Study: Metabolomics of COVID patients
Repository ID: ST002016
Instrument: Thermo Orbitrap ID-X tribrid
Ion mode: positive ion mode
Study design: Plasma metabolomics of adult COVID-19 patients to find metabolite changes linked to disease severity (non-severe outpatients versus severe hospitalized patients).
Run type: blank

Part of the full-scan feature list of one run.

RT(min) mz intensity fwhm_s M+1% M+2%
7.63 118.9793 7.8e6 3 - -
7.63 109.1015 7.6e6 2 10 -
7.64 167.1044 7.7e6 5 7 -
7.65 109.1014 8.2e6 2 9 -
7.66 84.9600 1.6e7 4 - -
7.70 116.9862 8.5e6 2 - -
7.71 118.9792 7.8e6 3 - -
7.75 84.9600 1.6e7 2 - -
7.76 84.9599 1.7e7 3 - -
7.80 118.9792 7.3e6 3 - -
7.81 84.9600 1.6e7 3 - -
7.82 84.9600 1.6e7 2 - -
7.83 116.9861 9.3e6 4 - -
7.83 118.9792 7.7e6 3 - -
7.84 84.9600 1.7e7 2 - -
7.86 118.9792 7.8e6 2 - -
7.88 84.9599 1.6e7 3 - -
7.90 84.9600 1.6e7 2 - -
7.91 118.9792 7.9e6 4 - -
7.92 84.9600 1.7e7 2 - -
7.94 116.9861 9.6e6 6 0 1
7.94 134.9590 5.7e6 3 - -
7.97 84.9600 1.7e7 4 - -
7.99 163.9768 2.2e7 55 3 -
8.00 84.9600 1.8e7 2 - -
8.10 84.9600 1.7e7 1 - -
8.11 84.9600 1.6e7 2 - -
8.12 118.9793 7.9e6 2 - -
8.13 84.9600 1.7e7 3 - -
8.13 118.9792 8.0e6 5 - -
8.15 116.9861 9.4e6 2 - -
8.16 84.9600 1.7e7 2 - -
8.16 116.9861 9.7e6 18 - -
8.19 84.9600 1.7e7 3 - -
8.24 84.9600 1.7e7 4 - -
8.25 84.9600 1.5e7 2 - -
8.27 118.9793 7.7e6 3 - -
8.29 84.9600 1.6e7 2 - -
8.30 84.9600 1.7e7 4 - -
8.33 118.9792 8.0e6 11 - -
8.38 84.9600 1.7e7 2 - -
8.38 116.9861 9.9e6 4 - -
8.43 118.9792 8.1e6 5 - -
8.45 116.9861 9.0e6 2 - -
8.47 84.9600 1.7e7 5 - -
8.48 118.9792 8.2e6 4 - -
8.50 84.9601 1.7e7 2 - -
8.50 118.9793 7.8e6 3 - -
8.53 84.9600 1.6e7 3 - -
8.55 84.9600 1.7e7 2 - -
8.55 116.9861 9.7e6 8 0 -
8.56 84.9600 1.7e7 2 - -
8.58 116.9861 1.0e7 6 - -
8.59 84.9600 1.7e7 6 - -
8.65 116.9861 9.8e6 2 - -
8.65 118.9792 8.0e6 5 - -
8.68 84.9600 1.7e7 3 - -
8.69 116.9861 9.9e6 3 - -
8.69 84.9600 1.8e7 3 - -
8.73 116.9862 1.0e7 2 - -
8.74 84.9600 1.8e7 3 - -
8.74 118.9792 8.0e6 2 - -
8.78 84.9600 1.8e7 2 - -
8.78 116.9861 1.0e7 7 - -
8.78 118.9792 8.1e6 3 - -
8.79 116.9862 1.0e7 2 - -
8.80 84.9600 1.8e7 3 1 1
8.82 118.9792 8.2e6 4 - -
8.84 84.9600 1.7e7 2 - -
8.86 116.9861 9.9e6 2 - -
8.86 84.9600 1.7e7 2 - -
8.90 163.9768 2.0e7 58 - -
8.90 84.9600 1.7e7 2 - -
8.90 116.9861 1.1e7 4 - -
8.90 118.9792 7.9e6 4 - -
8.93 118.9791 8.3e6 3 - -
8.94 118.9793 8.0e6 4 - -
8.95 84.9600 1.8e7 5 - -
8.97 116.9862 9.8e6 2 - -
8.98 116.9861 1.0e7 2 - -
9.00 116.9861 1.0e7 1 - -
9.02 116.9861 1.0e7 6 - -
9.02 118.9792 7.9e6 2 - -
9.02 84.9600 1.7e7 1 - -
9.05 118.9792 7.9e6 4 - -
9.06 84.9600 1.7e7 3 - -
9.08 84.9600 1.8e7 2 - -
9.10 118.9792 7.9e6 2 - -
9.11 116.9861 1.0e7 3 - -
9.12 84.9600 1.8e7 2 - -
9.14 84.9600 1.8e7 2 - -
9.16 84.9599 1.8e7 2 - -
9.17 116.9861 1.1e7 4 - -
9.17 118.9792 8.3e6 7 - -
9.18 84.9600 1.7e7 2 - -
9.18 116.9862 1.0e7 2 - -
9.23 84.9600 1.8e7 4 - -
9.24 116.9861 1.1e7 2 - -
9.27 84.9599 1.8e7 4 - -
9.27 116.9861 1.0e7 3 - -
9.29 84.9600 1.8e7 2 - -
9.30 116.9861 1.1e7 4 - -
9.30 118.9792 8.3e6 6 - -
9.31 84.9600 1.8e7 2 - -
9.33 84.9600 1.8e7 2 - -
9.33 134.9589 5.7e6 4 - -
9.35 118.9792 8.1e6 4 - -
9.41 84.9600 1.8e7 4 - -
9.41 116.9861 1.1e7 5 - -
9.43 84.9600 1.8e7 2 - -
9.46 116.9861 1.1e7 5 - -
9.47 116.9861 1.1e7 4 - -
9.48 84.9600 1.8e7 4 - -
9.49 118.9792 8.1e6 2 - -
9.51 118.9792 8.3e6 5 - -
9.54 84.9600 1.8e7 2 - -
9.55 84.9600 1.7e7 2 - -
9.59 118.9792 8.4e6 5 - -
9.61 84.9600 1.7e7 2 - -
9.62 84.9599 1.8e7 2 - -
9.62 116.9861 1.1e7 2 - -
9.63 116.9861 1.1e7 2 - -
9.66 84.9600 1.8e7 3 - -
9.66 118.9793 7.0e6 2 - -
9.69 84.9600 1.7e7 4 - -
9.70 116.9861 1.1e7 5 2 -
9.71 84.9600 1.7e7 2 - -
9.76 84.9600 1.7e7 2 - -
9.77 84.9600 1.7e7 4 - -
9.77 116.9861 1.2e7 2 - -
9.77 118.9792 7.0e6 10 - -
9.80 116.9861 1.1e7 2 - -
9.82 116.9861 1.2e7 4 - -
9.84 84.9600 1.6e7 3 - -
9.85 116.9862 1.0e7 3 - -
9.88 84.9600 1.4e7 2 - -
9.94 118.9791 4.6e6 4 - -
9.94 116.9861 8.6e6 4 - -
9.98 84.9600 1.1e7 2 - -
9.98 118.9792 4.3e6 2 - -
10.01 84.9600 1.0e7 2 - -
10.02 84.9599 1.0e7 3 - -
10.06 84.9600 1.0e7 2 - -
10.08 84.9599 1.0e7 3 - -
10.08 116.9861 7.5e6 18 - -
10.11 84.9600 9.5e6 2 - -
10.12 132.9585 4.8e6 2 - -
10.13 274.2743 4.3e6 4 15 -
10.19 132.9584 5.9e6 23 2 -
10.21 158.1540 8.5e6 4 8 -
10.21 118.9791 4.4e6 5 - -
10.24 228.1959 9.9e6 4 13 -
10.24 412.3210 7.5e6 4 28 4
10.32 134.9588 7.1e6 8 - -
10.37 134.9588 7.1e6 4 - -
10.37 133.0347 4.5e6 22 3 -
10.41 84.9601 7.1e6 2 - -
10.41 101.0087 6.9e6 2 - -
10.43 134.9587 6.5e6 13 - -
10.50 343.3390 9.8e6 74 - -
10.52 116.9860 6.5e6 10 - -
10.53 133.0347 4.4e6 17 3 -
10.56 116.9860 7.6e6 5 - -
10.58 301.1412 8.9e6 4 16 1
10.59 149.0233 6.4e6 5 7 -
10.59 279.1592 3.7e6 5 19 -
10.60 84.9599 1.3e7 2 - -
10.62 84.9600 1.3e7 2 - -
10.66 116.9861 1.0e7 6 - -
10.66 295.1881 4.5e6 4 17 -
10.67 309.2038 3.6e6 4 15 -
10.68 116.9860 1.0e7 2 - -
10.70 283.2633 3.7e6 10 19 -
10.75 116.9862 1.1e7 3 - -
10.78 84.9599 2.1e7 2 - -
10.78 116.9860 1.4e7 3 - -
10.80 84.9601 2.1e7 2 - -
10.80 116.9862 1.3e7 2 - -
10.80 101.0087 7.3e6 2 - -
10.82 84.9599 2.1e7 2 - -
10.82 134.9588 5.3e6 13 - -
10.84 84.9601 2.2e7 2 - -
10.84 116.9862 1.4e7 2 - -
10.85 84.9599 2.2e7 2 - -
10.87 84.9599 2.4e7 2 - -
10.87 116.9860 1.6e7 3 - -
10.89 84.9600 2.5e7 2 - -
10.89 116.9862 1.6e7 2 - -
10.89 101.0087 7.3e6 3 - -
10.90 226.0976 9.8e6 3 12 -
10.90 337.2351 9.5e6 4 17 2
10.90 315.2532 6.5e6 4 19 -
10.91 84.9599 2.7e7 2 - -
10.93 116.9860 1.8e7 5 - -
10.95 84.9601 2.9e7 2 - -
10.95 116.9862 1.9e7 2 - -
10.95 101.0085 8.1e6 11 - -
10.95 84.9599 2.7e7 3 - -
10.97 84.9599 2.8e7 1 - -
10.99 84.9601 3.0e7 2 - -
